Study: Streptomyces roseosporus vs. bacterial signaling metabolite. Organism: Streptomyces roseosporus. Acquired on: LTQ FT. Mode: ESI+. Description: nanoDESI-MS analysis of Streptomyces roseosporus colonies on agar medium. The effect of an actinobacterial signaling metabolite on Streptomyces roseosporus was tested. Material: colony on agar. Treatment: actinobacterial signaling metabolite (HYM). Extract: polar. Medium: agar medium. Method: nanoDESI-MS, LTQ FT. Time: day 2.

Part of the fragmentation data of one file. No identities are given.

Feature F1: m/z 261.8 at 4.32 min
> x=131.9 y=100
> x=245.0 y=74
> x=244.0 y=18
> x=85.9 y=15
> x=132.9 y=7
> x=243.0 y=6
> x=230.0 y=3
> x=233.0 y=3
> x=198.1 y=2

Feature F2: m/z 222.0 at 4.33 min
> x=203.1 y=100
> x=162.9 y=74
> x=204.0 y=56
> x=175.0 y=47
> x=176.0 y=32
> x=178.1 y=27
> x=205.0 y=27
> x=186.0 y=17
> x=212.2 y=14
> x=200.4 y=13
> x=177.0 y=11
> x=180.1 y=11
> x=148.8 y=9
> x=209.8 y=9
> x=213.6 y=9
> x=160.9 y=8
> x=198.8 y=8
> x=85.9 y=7
> x=194.2 y=6
> x=135.1 y=6
> x=192.9 y=6
> x=164.7 y=6
> x=153.0 y=5
> x=136.9 y=5
> x=195.0 y=5
> x=214.6 y=5
> x=162.1 y=5
> x=134.1 y=5

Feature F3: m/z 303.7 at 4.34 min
> x=294.5 y=100
> x=256.9 y=37
> x=295.3 y=31
> x=262.1 y=13
> x=245.0 y=11
> x=287.0 y=11
> x=258.0 y=9
> x=286.1 y=6
> x=281.1 y=5
> x=122.7 y=5
> x=276.0 y=4
> x=279.1 y=4
> x=285.1 y=3
> x=271.9 y=3
> x=296.1 y=3
> x=287.9 y=3
> x=259.1 y=2
> x=256.3 y=2

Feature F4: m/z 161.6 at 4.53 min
> x=83.9 y=100
> x=59.8 y=78
> x=102.8 y=68
> x=142.9 y=56
> x=130.0 y=54
> x=132.8 y=50
> x=143.9 y=48
> x=89.9 y=40
> x=101.9 y=22
> x=114.9 y=15
> x=85.0 y=9
> x=151.6 y=6
> x=145.1 y=5
> x=135.0 y=5
> x=115.9 y=4
> x=117.9 y=4
> x=134.0 y=4
> x=130.9 y=4
> x=101.0 y=3
> x=153.1 y=2
> x=86.0 y=2
> x=142.3 y=2

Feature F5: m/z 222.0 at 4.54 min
> x=203.9 y=100
> x=203.0 y=64
> x=163.0 y=57
> x=175.0 y=50
> x=204.8 y=39
> x=176.1 y=24
> x=177.0 y=19
> x=210.0 y=17
> x=192.9 y=16
> x=191.1 y=15
> x=173.1 y=14
> x=178.0 y=13
> x=179.0 y=11
> x=213.6 y=10
> x=201.0 y=10
> x=199.2 y=9
> x=151.0 y=9
> x=149.1 y=8
> x=214.1 y=7
> x=185.1 y=7
> x=134.0 y=7
> x=119.0 y=7
> x=192.0 y=7
> x=149.9 y=7
> x=117.9 y=6
> x=201.6 y=6
> x=153.0 y=6
> x=206.8 y=6

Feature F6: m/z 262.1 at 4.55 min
> x=245.0 y=100
> x=131.9 y=55
> x=244.1 y=11
> x=85.9 y=8
> x=230.0 y=5
> x=133.0 y=4
> x=243.0 y=3

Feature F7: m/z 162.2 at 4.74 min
> x=83.9 y=100
> x=59.9 y=97
> x=144.0 y=72
> x=102.9 y=72
> x=130.0 y=45
> x=142.9 y=45
> x=132.8 y=37
> x=89.8 y=30
> x=101.9 y=24
> x=115.0 y=14
> x=84.9 y=10
> x=115.9 y=6
> x=145.0 y=6
> x=134.0 y=4
> x=86.0 y=3
> x=134.9 y=3
> x=100.9 y=3
> x=118.9 y=3
> x=130.9 y=2
> x=153.0 y=2
> x=105.0 y=2

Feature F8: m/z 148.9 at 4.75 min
> x=129.9 y=100
> x=101.9 y=13
> x=130.9 y=11

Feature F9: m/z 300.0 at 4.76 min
> x=281.0 y=100
> x=167.9 y=70
> x=169.9 y=30
> x=282.0 y=15
> x=276.0 y=10
> x=255.0 y=9
> x=270.9 y=5
> x=168.9 y=4
> x=283.1 y=4
> x=277.2 y=3
> x=286.0 y=3
> x=256.0 y=2
> x=263.0 y=2

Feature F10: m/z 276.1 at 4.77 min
> x=244.0 y=100
> x=258.0 y=52
> x=243.0 y=46
> x=212.2 y=23
> x=231.0 y=20
> x=209.9 y=11
> x=259.1 y=11
> x=199.1 y=8
> x=216.2 y=8
> x=245.1 y=8
> x=225.1 y=8
> x=215.2 y=7
> x=225.9 y=7
> x=228.0 y=6
> x=247.1 y=5
> x=217.0 y=5
> x=241.9 y=5
> x=202.0 y=4
> x=193.1 y=3
> x=189.1 y=3

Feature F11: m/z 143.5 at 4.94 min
> x=96.8 y=100
> x=134.5 y=41
> x=131.3 y=39
> x=100.9 y=28
> x=122.4 y=15
> x=124.9 y=14
> x=97.9 y=10
> x=125.9 y=9
> x=83.9 y=6
> x=133.9 y=6
> x=131.8 y=3
> x=135.1 y=3
> x=101.9 y=2

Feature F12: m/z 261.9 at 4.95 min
> x=245.0 y=100
> x=132.0 y=79
> x=244.1 y=13
> x=85.9 y=10
> x=132.9 y=5
> x=229.9 y=5
> x=243.0 y=5
> x=233.1 y=2
> x=135.9 y=2
